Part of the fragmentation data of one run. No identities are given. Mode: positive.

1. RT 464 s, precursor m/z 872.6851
{"peak_list": [[814.6297, 999], [184.0732, 120]]}

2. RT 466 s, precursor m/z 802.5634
{"peak_list": [[802.5607, 890], [795.6320, 56], [784.6567, 126], [759.5284, 256], [749.4744, 42], [744.5877, 99], [661.5598, 45], [186.0773, 117], [185.0766, 183], [184.0732, 999]]}

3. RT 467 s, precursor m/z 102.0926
{"peak_list": [[102.0919, 250], [74.0991, 143], [72.0825, 34], [60.0835, 206], [60.0478, 999], [58.0679, 207]]}

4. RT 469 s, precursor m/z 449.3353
{"peak_list": [[449.3403, 999], [419.3182, 175], [414.3544, 22], [410.3210, 29], [350.3506, 20], [59.0639, 709]]}

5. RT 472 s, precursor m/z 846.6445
{"peak_list": [[846.6386, 730], [788.6141, 999], [787.6653, 24], [787.5579, 65], [661.6105, 31], [184.0731, 179]]}

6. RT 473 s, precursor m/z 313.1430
{"peak_list": [[313.1406, 597], [295.2078, 54], [254.1427, 67], [239.2385, 32], [239.0724, 113], [212.1016, 46], [205.0857, 296], [149.0247, 999], [91.0548, 767], [71.0876, 48], [57.0369, 24]]}

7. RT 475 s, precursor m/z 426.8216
{"peak_list": [[426.8217, 999], [417.8155, 225], [406.3033, 86], [405.3125, 43], [265.2707, 9], [264.2774, 43], [264.2643, 9], [222.0170, 32], [166.0680, 7], [162.9466, 233], [91.0556, 5]]}

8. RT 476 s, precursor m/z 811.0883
{"peak_list": [[808.5961, 119], [793.6635, 124], [792.6718, 426], [786.5923, 214], [752.5682, 172], [751.5825, 999], [751.5201, 131], [750.5866, 182], [631.6250, 120], [630.6334, 129], [627.5890, 550], [627.5532, 180], [264.2700, 118], [184.0734, 751]]}

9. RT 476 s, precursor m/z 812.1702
{"peak_list": [[812.1627, 381], [810.6528, 753], [809.6479, 777], [788.6677, 588], [787.6638, 504], [777.5988, 109], [776.5919, 163], [752.5903, 92], [751.5851, 135], [750.5784, 81], [653.5994, 76], [652.5952, 88], [627.5868, 99], [184.0731, 999]]}

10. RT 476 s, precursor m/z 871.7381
{"peak_list": [[871.7372, 144], [813.6840, 999], [184.0736, 164]]}

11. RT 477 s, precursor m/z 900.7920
{"peak_list": [[842.6584, 28], [813.6830, 999], [184.0728, 181]]}

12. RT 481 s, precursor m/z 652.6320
{"peak_list": [[652.6311, 999], [617.5330, 50], [575.5022, 382], [547.4685, 152], [463.3762, 36], [435.3453, 61], [411.3473, 74], [407.3192, 191], [381.3039, 70], [379.2855, 364], [355.2850, 722], [353.2715, 51], [263.2351, 67], [59.0625, 84]]}

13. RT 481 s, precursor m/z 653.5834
{"peak_list": [[636.5241, 101], [635.6171, 160], [576.5201, 132], [576.5016, 480], [548.4791, 223], [436.3467, 111], [408.3184, 261], [407.3146, 126], [381.2960, 120], [380.2895, 498], [379.2876, 357], [356.2893, 999], [355.2891, 985], [59.0632, 620]]}

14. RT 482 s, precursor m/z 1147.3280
{"peak_list": [[1147.3282, 999], [1112.2893, 102], [837.6685, 47], [836.6746, 96], [835.6650, 121], [446.1124, 43], [445.1185, 60], [430.0898, 78], [429.0824, 64], [372.1078, 43], [371.0990, 83], [356.0636, 63], [355.0690, 131], [341.0218, 39]]}

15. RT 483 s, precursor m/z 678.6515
{"peak_list": [[678.6475, 999], [661.5424, 73], [643.5222, 21], [602.5874, 32], [601.5132, 121], [580.5372, 28], [579.5893, 38], [517.4239, 21], [489.3935, 85], [407.3145, 33], [383.3161, 58], [381.2991, 180], [379.2826, 151], [59.0635, 110]]}

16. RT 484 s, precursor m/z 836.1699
{"peak_list": [[836.1666, 125], [777.5910, 829], [776.5926, 999], [653.5990, 393], [652.5968, 766], [630.6235, 21], [612.6046, 25], [184.0725, 21], [146.9794, 23]]}

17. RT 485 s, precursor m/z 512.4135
{"peak_list": [[512.4153, 999], [495.4774, 21], [495.4090, 38], [495.3868, 34], [327.2011, 415], [309.1892, 17], [283.1881, 13], [283.1656, 11], [221.1369, 14], [177.1100, 54], [133.0853, 109], [89.0607, 45]]}

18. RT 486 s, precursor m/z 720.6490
{"peak_list": [[720.6482, 999], [718.2500, 21], [660.4924, 23], [647.6154, 30], [629.6075, 53], [621.5933, 43], [605.5521, 67], [603.5906, 152], [585.5695, 36], [579.5347, 793], [320.1965, 20], [184.0733, 366], [101.1092, 21], [100.1126, 216]]}

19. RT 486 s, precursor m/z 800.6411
{"peak_list": [[798.0769, 28], [782.6765, 999], [659.5978, 216], [638.6315, 35], [620.6240, 289], [619.6219, 111], [618.6261, 47], [602.6180, 79], [600.6011, 28], [265.2723, 87], [264.2684, 97], [185.0767, 48], [184.0733, 782]]}

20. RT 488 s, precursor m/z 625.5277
{"peak_list": [[625.5247, 999], [607.6037, 55], [590.5803, 31], [590.5535, 46], [326.2841, 34], [88.1153, 18], [59.0645, 175]]}

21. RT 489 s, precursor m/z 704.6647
{"peak_list": [[704.6636, 999], [702.2764, 6], [687.5095, 11], [628.6054, 32], [628.5768, 11], [599.5043, 13], [407.3098, 11], [185.0765, 28], [184.0725, 138], [59.0637, 85]]}

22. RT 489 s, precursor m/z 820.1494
{"peak_list": [[820.1447, 999], [816.6600, 58], [809.6549, 61], [803.6639, 54], [801.6995, 99], [793.6483, 30], [790.6107, 42], [789.6849, 30], [762.6129, 90], [762.5893, 122], [761.6135, 52], [760.6002, 26], [636.6448, 44], [184.0721, 153]]}

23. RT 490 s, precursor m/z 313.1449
{"peak_list": [[313.1419, 534], [271.1643, 48], [239.0770, 57], [239.0694, 34], [230.0717, 22], [212.1438, 43], [205.0848, 523], [183.1350, 30], [149.0231, 999], [121.0293, 36], [91.0557, 861], [65.0405, 47], [59.0626, 45], [57.0727, 22]]}

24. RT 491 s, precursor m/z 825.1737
{"peak_list": [[825.1661, 340], [815.6941, 102], [814.6892, 672], [813.6787, 973], [812.6590, 169], [777.5976, 286], [776.5878, 211], [766.5956, 228], [765.5959, 539], [653.5994, 106], [652.6022, 125], [642.6061, 119], [641.6016, 323], [184.0730, 999]]}

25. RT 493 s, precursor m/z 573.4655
{"peak_list": [[573.4648, 999], [370.3675, 31], [177.0840, 22], [59.0633, 298]]}

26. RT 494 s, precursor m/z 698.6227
{"peak_list": [[698.6213, 999], [680.6318, 35], [663.5657, 70], [640.6190, 52], [640.5732, 34], [639.1428, 103], [638.1773, 43], [638.1487, 100], [594.1783, 66], [439.3840, 57], [369.3501, 253], [295.2289, 55], [277.2230, 45], [88.1132, 234]]}

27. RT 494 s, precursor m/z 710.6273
{"peak_list": [[710.6271, 999], [619.6169, 16], [593.5936, 46], [590.6142, 15], [590.5816, 46], [337.2752, 12], [103.0843, 22], [102.1293, 24], [100.1128, 135], [89.1195, 9], [74.0951, 19]]}

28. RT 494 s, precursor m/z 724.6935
{"peak_list": [[724.6882, 999], [707.4904, 45], [666.6456, 59], [567.2827, 41], [361.2628, 32], [132.1373, 13], [129.0501, 26], [88.1236, 11], [88.1133, 65], [59.0642, 40]]}

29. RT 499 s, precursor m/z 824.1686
{"peak_list": [[824.1774, 79], [822.0403, 36], [813.6887, 36], [811.6445, 48], [809.6113, 48], [765.5944, 999], [764.5924, 909], [750.6030, 52], [641.6013, 401], [640.6008, 679], [600.6087, 40], [184.0728, 193], [146.9785, 25]]}

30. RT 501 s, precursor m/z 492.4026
{"peak_list": [[492.4016, 921], [475.2979, 370], [450.2561, 27], [419.2377, 315], [363.1675, 164], [307.1207, 22], [307.1046, 135], [251.0470, 73], [149.0229, 23], [102.1290, 999], [101.1144, 67], [101.1086, 72], [100.1141, 56], [74.1034, 22]]}

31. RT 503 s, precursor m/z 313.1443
{"peak_list": [[313.1451, 449], [296.1931, 32], [271.1519, 20], [239.0736, 77], [205.0847, 310], [149.0239, 999], [121.0278, 65], [91.0565, 721]]}

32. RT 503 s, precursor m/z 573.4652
{"peak_list": [[573.4595, 999], [556.5124, 56], [538.5351, 147], [538.5109, 37], [430.3803, 99], [314.2722, 28], [313.2729, 63], [59.0639, 249]]}

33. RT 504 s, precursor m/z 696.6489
{"peak_list": [[696.6401, 588], [679.5732, 73], [623.6205, 65], [623.6017, 53], [605.6052, 350], [587.5818, 46], [581.5927, 59], [581.5366, 999], [579.5339, 58], [369.3675, 39], [369.3501, 99], [264.2667, 53], [100.1141, 61], [74.0975, 140]]}

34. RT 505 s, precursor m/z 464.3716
{"peak_list": [[464.3769, 999], [447.3572, 74], [429.3606, 252], [413.8123, 71], [343.0188, 182], [205.1199, 50], [149.0258, 21], [74.0995, 792]]}

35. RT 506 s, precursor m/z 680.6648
{"peak_list": [[680.6614, 999], [663.4510, 141], [607.3938, 50], [604.6053, 39], [575.5039, 98], [547.4709, 46], [519.4361, 32], [491.4110, 37], [463.3793, 50], [409.3275, 46], [407.3165, 75], [383.3155, 148], [381.3000, 111], [59.0634, 142]]}

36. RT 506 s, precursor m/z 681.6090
{"peak_list": [[681.6179, 363], [664.4554, 999], [622.6183, 213], [604.6006, 986], [604.5365, 194], [576.5078, 636], [410.3344, 207], [408.3209, 269], [384.3185, 373], [383.3196, 280], [382.2993, 407], [381.3030, 215], [264.2692, 292], [59.0633, 831]]}

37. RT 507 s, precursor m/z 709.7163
{"peak_list": [[709.7133, 999], [650.6305, 21], [632.6304, 26], [632.6059, 16], [630.6119, 13], [622.6109, 93], [604.6013, 240], [586.5927, 18], [282.2805, 10], [265.2709, 8], [264.2666, 57], [236.2306, 5], [88.1135, 236], [59.0632, 11]]}

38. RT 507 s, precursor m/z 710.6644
{"peak_list": [[692.5380, 168], [631.6200, 76], [623.6266, 132], [623.6032, 209], [622.6044, 113], [605.6027, 814], [604.6085, 198], [587.5939, 143], [282.2798, 65], [265.2708, 74], [264.2703, 162], [252.2686, 72], [89.1153, 147], [88.1130, 999]]}

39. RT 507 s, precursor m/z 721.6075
{"peak_list": [[648.6280, 127], [630.6180, 368], [622.6113, 327], [612.6065, 28], [604.6006, 999], [586.5920, 90], [580.5352, 50], [574.6022, 23], [282.2790, 41], [264.2671, 315], [252.2683, 29], [236.2380, 37], [74.0985, 65], [59.0636, 30]]}

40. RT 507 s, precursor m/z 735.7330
{"peak_list": [[735.7330, 999], [648.6279, 114], [630.6168, 313], [612.6086, 29], [282.2823, 6], [264.2689, 57], [185.0747, 8], [184.0725, 41], [88.1132, 281]]}

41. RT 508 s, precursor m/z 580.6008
{"peak_list": [[580.6016, 999], [563.5672, 112], [563.5184, 19], [562.5914, 256], [562.5596, 9], [545.5544, 56], [527.5507, 18], [520.5458, 9], [506.5330, 13], [312.3347, 54], [286.3115, 61], [275.1638, 13], [268.3006, 243], [240.2655, 28]]}

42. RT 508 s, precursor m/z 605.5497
{"peak_list": [[605.5480, 999], [587.5966, 206], [575.5956, 35], [335.1770, 30], [283.2805, 49], [282.2773, 31], [265.2713, 213], [264.2682, 239], [254.2512, 38], [253.2705, 42], [252.2682, 28], [237.2406, 151], [236.2360, 230], [224.2381, 35]]}

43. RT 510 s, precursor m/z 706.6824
{"peak_list": [[706.6781, 999], [689.5724, 72], [671.5677, 27], [630.6132, 31], [519.4391, 25], [517.4235, 290], [489.3921, 321], [435.3431, 22], [411.3459, 250], [409.3310, 57], [407.3155, 20], [261.2209, 31], [184.0744, 22], [59.0635, 119]]}

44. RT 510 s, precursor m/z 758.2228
{"peak_list": [[758.2191, 999], [503.1069, 122], [429.0873, 87], [415.0370, 47], [355.0702, 53], [341.0183, 70], [326.9674, 14], [295.1004, 8], [281.0508, 162], [266.9979, 7], [221.0837, 36], [207.0320, 16], [184.0726, 53], [147.0661, 18]]}

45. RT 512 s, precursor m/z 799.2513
{"peak_list": [[799.2499, 999], [782.6489, 39], [782.6295, 82], [782.5649, 354], [781.6919, 48], [781.5533, 182], [780.6031, 48], [778.5920, 96], [760.5914, 357], [760.5622, 151], [759.5659, 120], [391.2789, 45], [184.0728, 424], [59.0640, 87]]}

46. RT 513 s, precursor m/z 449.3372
{"peak_list": [[449.3412, 999], [428.8251, 48], [428.3269, 35], [419.3403, 70], [407.1857, 19], [366.2086, 18], [59.0629, 651]]}

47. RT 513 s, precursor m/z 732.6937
{"peak_list": [[732.7022, 999], [656.6422, 82], [633.6592, 79], [633.6334, 283], [632.6138, 45], [631.6281, 67], [547.3307, 133], [489.3902, 57], [435.3499, 82], [185.0777, 50], [184.0737, 578], [133.0871, 44], [101.1095, 45], [59.0614, 47]]}

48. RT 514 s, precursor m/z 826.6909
{"peak_list": [[816.7071, 69], [815.6998, 999], [808.7004, 399], [779.6257, 22], [778.6093, 247], [664.6656, 26], [654.6138, 119], [646.6481, 155], [628.6400, 63], [264.2690, 68], [184.0726, 278]]}

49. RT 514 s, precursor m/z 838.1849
{"peak_list": [[838.1847, 297], [779.6105, 869], [778.6079, 999], [655.6176, 386], [654.6158, 583]]}

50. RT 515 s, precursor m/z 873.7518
{"peak_list": [[815.6993, 999], [786.6058, 86], [184.0733, 165]]}

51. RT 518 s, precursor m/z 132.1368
{"peak_list": [[132.1395, 999], [115.1364, 43], [115.0881, 23], [114.1298, 56], [100.1125, 44], [90.0933, 62], [86.0982, 733], [72.0824, 26], [58.0680, 103]]}

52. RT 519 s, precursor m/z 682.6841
{"peak_list": [[682.6809, 999], [665.4542, 195], [647.5999, 77], [637.6177, 99], [619.6205, 496], [609.3976, 103], [601.6180, 74], [553.3483, 85], [493.4217, 607], [465.3947, 857], [439.3823, 390], [411.3470, 263], [265.2761, 94], [59.0634, 102]]}

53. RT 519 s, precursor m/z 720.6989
{"peak_list": [[720.6978, 999], [685.6723, 13], [685.5947, 13], [660.6238, 20], [644.6494, 17], [644.6337, 16], [633.6410, 12], [619.6191, 40], [605.5637, 42], [579.5387, 225], [423.3566, 31], [369.3498, 35], [184.0727, 68], [59.0636, 73]]}

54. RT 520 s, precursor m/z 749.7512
{"peak_list": [[749.7461, 999], [671.5372, 26], [662.6280, 81], [650.6456, 594], [644.6267, 200], [632.6376, 178], [632.5955, 33], [618.6199, 58], [616.1882, 33], [370.3712, 80], [282.2740, 28], [266.2801, 27], [184.0739, 168], [88.1126, 193]]}

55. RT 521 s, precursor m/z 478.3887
{"peak_list": [[478.3889, 646], [427.8287, 104], [88.1133, 999]]}

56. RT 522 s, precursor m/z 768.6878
{"peak_list": [[766.1166, 120], [709.5152, 360], [627.5385, 403], [627.5179, 453], [579.5558, 322], [579.5300, 794], [495.4359, 120], [495.4001, 872], [473.3615, 188], [467.3729, 700], [341.3050, 170], [184.0717, 598], [132.1407, 147], [88.1119, 999]]}

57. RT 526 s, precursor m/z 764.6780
{"peak_list": [[764.6720, 999], [705.4969, 21], [647.6630, 19], [617.1741, 40], [579.5339, 253], [253.2585, 11], [185.0775, 20], [184.0729, 81], [102.1295, 25], [100.1123, 76], [88.1144, 16], [74.0977, 71]]}

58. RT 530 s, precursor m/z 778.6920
{"peak_list": [[778.6861, 999], [761.6242, 21], [743.6189, 128], [731.5943, 6], [725.6029, 14], [575.5000, 18], [547.4741, 20], [519.4380, 41], [473.3283, 42], [461.2942, 10], [237.0414, 7], [221.0475, 25], [88.1129, 276], [88.0781, 6]]}

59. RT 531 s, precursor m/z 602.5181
{"peak_list": [[585.5833, 151], [567.5615, 328], [417.2542, 102], [416.2760, 77], [280.2662, 42], [272.9437, 62], [252.2709, 159], [88.1128, 999]]}

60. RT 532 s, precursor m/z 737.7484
{"peak_list": [[737.7460, 999], [702.5696, 11], [650.6417, 154], [632.6320, 377], [614.6210, 28], [282.2774, 9], [264.2672, 71], [88.1132, 427]]}

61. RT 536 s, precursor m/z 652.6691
{"peak_list": [[634.6418, 999], [616.6279, 102], [266.2748, 61], [265.2715, 145], [264.2679, 106]]}

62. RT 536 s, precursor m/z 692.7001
{"peak_list": [[692.6968, 999], [675.6821, 31], [675.6420, 31], [674.6708, 39], [657.6528, 15], [632.1895, 20], [632.1615, 15], [619.5226, 20], [601.5262, 29], [577.5237, 88], [393.3346, 16], [339.2892, 40], [88.1161, 19], [59.0634, 96]]}

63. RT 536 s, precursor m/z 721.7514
{"peak_list": [[721.7535, 999], [704.6141, 25], [703.6752, 52], [686.6157, 63], [658.6349, 13], [634.6463, 143], [616.6399, 22], [580.5402, 81], [480.4093, 20], [370.3537, 39], [369.3492, 45], [339.2971, 17], [184.0720, 37], [88.1133, 294]]}

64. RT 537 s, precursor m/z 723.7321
{"peak_list": [[723.7383, 999], [706.6763, 24], [663.4606, 19], [650.6364, 182], [632.6357, 368], [608.5674, 93], [517.4358, 21], [506.4257, 34], [426.3693, 37], [425.3601, 28], [369.3417, 26], [264.2675, 68], [88.1132, 70], [74.0977, 88]]}

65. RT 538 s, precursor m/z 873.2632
{"peak_list": [[873.2627, 648], [815.7008, 77], [786.6006, 999], [184.0723, 124], [59.0644, 40]]}

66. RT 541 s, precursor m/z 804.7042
{"peak_list": [[804.6960, 999], [787.6428, 41], [745.4769, 37], [621.4844, 31], [575.5032, 36], [573.4872, 28], [547.4722, 25], [545.4567, 89], [521.4565, 24], [493.4253, 140], [414.2704, 35], [413.2669, 35], [184.0733, 27], [88.1134, 150]]}

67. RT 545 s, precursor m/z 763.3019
{"peak_list": [[763.3001, 86], [703.2819, 34], [646.6364, 54], [616.1736, 999], [521.4550, 20], [184.0722, 130]]}

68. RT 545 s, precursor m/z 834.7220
{"peak_list": [[817.6881, 999], [775.5790, 263], [775.5255, 257], [601.5182, 697], [589.4808, 365], [577.5201, 256], [575.5027, 385], [573.4887, 348], [561.4520, 519], [547.4696, 307], [535.4336, 420], [523.4683, 361], [521.4515, 572], [184.0734, 540]]}

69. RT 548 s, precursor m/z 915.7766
{"peak_list": [[915.7718, 999], [898.7416, 44], [880.7418, 495], [833.5962, 47], [828.6886, 138], [814.6941, 54], [618.5197, 82], [617.5112, 52], [616.4945, 62], [615.4996, 47], [602.5159, 38], [601.5105, 51], [600.4878, 82], [575.5103, 41]]}

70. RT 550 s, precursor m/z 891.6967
{"peak_list": [[891.7026, 999], [874.7646, 39], [856.7469, 876], [838.7292, 45], [602.5208, 160], [601.5171, 87], [600.5074, 133], [599.5039, 62], [594.5176, 20], [578.5238, 47], [576.5071, 156], [575.5059, 105], [574.4871, 140], [573.4918, 54]]}

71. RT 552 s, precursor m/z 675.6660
{"peak_list": [[675.6636, 97], [658.6376, 77], [642.8847, 49], [642.6682, 165], [642.4821, 37], [642.2995, 34], [642.0876, 48], [641.6890, 48], [640.6264, 999], [638.5835, 33], [360.3509, 407], [281.2842, 29]]}

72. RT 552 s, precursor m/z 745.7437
{"peak_list": [[745.7397, 999], [184.0722, 11], [88.1129, 455], [88.0764, 53]]}

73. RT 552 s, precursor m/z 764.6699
{"peak_list": [[764.6663, 999], [682.6282, 84], [579.5359, 45], [575.4937, 103], [574.4891, 53], [547.4650, 69], [546.4618, 53], [521.4452, 54], [520.4483, 50], [493.4171, 61], [492.4103, 62], [467.3992, 98], [466.3987, 131], [465.3950, 50]]}

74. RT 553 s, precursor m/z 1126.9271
{"peak_list": [[1109.8370, 32], [736.6453, 999], [575.4904, 44], [547.4747, 65], [519.4415, 113], [491.4102, 55], [439.3828, 148]]}

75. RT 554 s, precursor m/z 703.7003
{"peak_list": [[703.6957, 999], [701.3304, 22], [503.4201, 16], [481.4232, 22], [439.3720, 31], [343.2603, 17], [184.0724, 355]]}

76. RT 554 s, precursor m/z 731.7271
{"peak_list": [[731.7264, 999], [713.7180, 33], [713.6780, 8], [713.5988, 8], [619.5259, 15], [264.2661, 22], [184.0737, 167], [74.0983, 227]]}

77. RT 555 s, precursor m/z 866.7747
{"peak_list": [[866.7740, 695], [849.7560, 325], [831.7369, 512], [807.6418, 101], [680.6208, 119], [603.5316, 152], [593.5108, 87], [579.5283, 96], [578.5182, 71], [577.5190, 516], [575.5031, 437], [551.5007, 153], [549.4876, 999], [184.0742, 73]]}

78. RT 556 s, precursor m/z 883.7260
{"peak_list": [[883.7264, 999], [866.6929, 52], [848.6794, 15], [779.6015, 14], [624.5051, 184], [623.5028, 66], [600.5054, 20], [574.4897, 61], [573.4896, 33], [572.4727, 43], [571.4741, 23], [562.4500, 17], [184.0742, 13], [88.1127, 42]]}

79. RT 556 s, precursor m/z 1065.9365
{"peak_list": [[1065.9437, 140], [784.5846, 28], [783.5558, 54], [767.6299, 29], [767.5888, 28], [675.6712, 189], [640.6260, 729], [639.6301, 33], [391.2844, 999], [360.3529, 53], [279.1587, 58], [261.1497, 45], [167.0358, 36], [149.0223, 115]]}

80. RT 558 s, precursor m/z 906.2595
{"peak_list": [[906.2596, 999], [889.2357, 13], [503.1082, 18], [429.0870, 193], [415.0362, 11], [400.9853, 6], [355.0699, 122], [341.0178, 49], [295.1030, 13], [281.0507, 39], [266.9991, 9], [221.0842, 34], [207.0309, 10], [184.0731, 21]]}

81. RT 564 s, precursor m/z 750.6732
{"peak_list": [[750.6642, 999], [561.4844, 33], [535.4714, 21], [533.4521, 51], [521.4568, 44], [507.4428, 28], [493.4222, 73], [491.4079, 35], [479.4086, 29], [477.3934, 35], [467.4119, 23], [453.3932, 66], [451.3796, 28], [88.1132, 102]]}

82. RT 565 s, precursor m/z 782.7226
{"peak_list": [[782.7173, 999], [551.5024, 34], [523.4703, 45], [184.0728, 50], [88.1137, 613]]}

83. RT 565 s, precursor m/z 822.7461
{"peak_list": [[822.7474, 999], [820.1264, 8], [745.6287, 15], [735.5757, 47], [735.5355, 9], [734.5697, 9], [549.4987, 11], [547.4612, 8], [543.4401, 8], [510.4559, 7], [184.0745, 15], [102.1286, 269], [101.1100, 26], [100.1140, 15]]}

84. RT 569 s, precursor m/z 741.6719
{"peak_list": [[741.6672, 999], [579.5213, 47], [552.4949, 51], [524.4667, 160], [523.4633, 149], [522.4573, 64], [496.4391, 65], [495.4297, 54], [469.4180, 62], [468.4095, 73], [467.3983, 62], [442.3831, 76], [441.3851, 132], [440.3782, 75]]}

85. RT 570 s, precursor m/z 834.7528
{"peak_list": [[834.7483, 999], [832.0711, 14], [817.6888, 17], [603.5327, 50], [575.5025, 375], [547.4730, 23], [88.1136, 573]]}

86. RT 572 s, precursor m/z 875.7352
{"peak_list": [[793.6169, 77], [788.6110, 999], [787.6055, 126], [769.6310, 255], [760.5914, 85], [758.7361, 73], [690.6497, 78], [564.4888, 46], [184.0724, 160], [129.1024, 48], [103.1310, 97], [103.0877, 62], [102.1282, 745], [101.1101, 53]]}

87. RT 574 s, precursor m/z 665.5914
{"peak_list": [[648.6639, 399], [648.5259, 85], [647.5698, 106], [630.6509, 168], [630.5367, 435], [369.3515, 999], [368.3968, 48], [313.2623, 59], [297.2425, 157], [297.2289, 43], [279.2371, 91], [243.2073, 104], [147.1178, 81], [88.1154, 110]]}

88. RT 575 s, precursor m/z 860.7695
{"peak_list": [[860.7628, 999], [843.7053, 35], [615.5013, 8], [603.5339, 23], [601.5195, 191], [575.5049, 65], [573.4891, 33], [563.4730, 9], [561.4534, 10], [549.4874, 117], [547.4693, 24], [88.1136, 354], [88.0770, 9]]}

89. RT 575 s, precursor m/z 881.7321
{"peak_list": [[881.7273, 999], [837.6484, 8], [823.6789, 10], [823.6447, 6], [822.6198, 7], [821.6773, 14], [796.6544, 143], [582.5042, 6], [576.5025, 26], [575.4983, 12], [184.0736, 47], [59.0629, 57]]}

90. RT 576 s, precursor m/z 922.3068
{"peak_list": [[922.3105, 999], [905.2781, 38], [887.7997, 58], [886.7853, 110], [604.5396, 154], [603.5435, 98], [603.5208, 66], [370.1227, 37], [369.1176, 81], [295.1020, 80], [221.0842, 82], [207.0349, 48], [184.0758, 44], [100.1150, 59]]}

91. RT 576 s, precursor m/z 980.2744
{"peak_list": [[980.2753, 999], [963.7209, 263], [963.2544, 14], [822.6754, 13], [655.4880, 21], [503.1079, 86], [429.0882, 109], [415.0352, 20], [355.0697, 67], [341.0189, 36], [295.1008, 11], [291.2322, 17], [281.0501, 72], [221.0853, 31]]}

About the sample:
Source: Homo sapiens
Material: postmortem serum
Clinical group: Sudden Infant Death Syndrome
Method: positive mode
Study: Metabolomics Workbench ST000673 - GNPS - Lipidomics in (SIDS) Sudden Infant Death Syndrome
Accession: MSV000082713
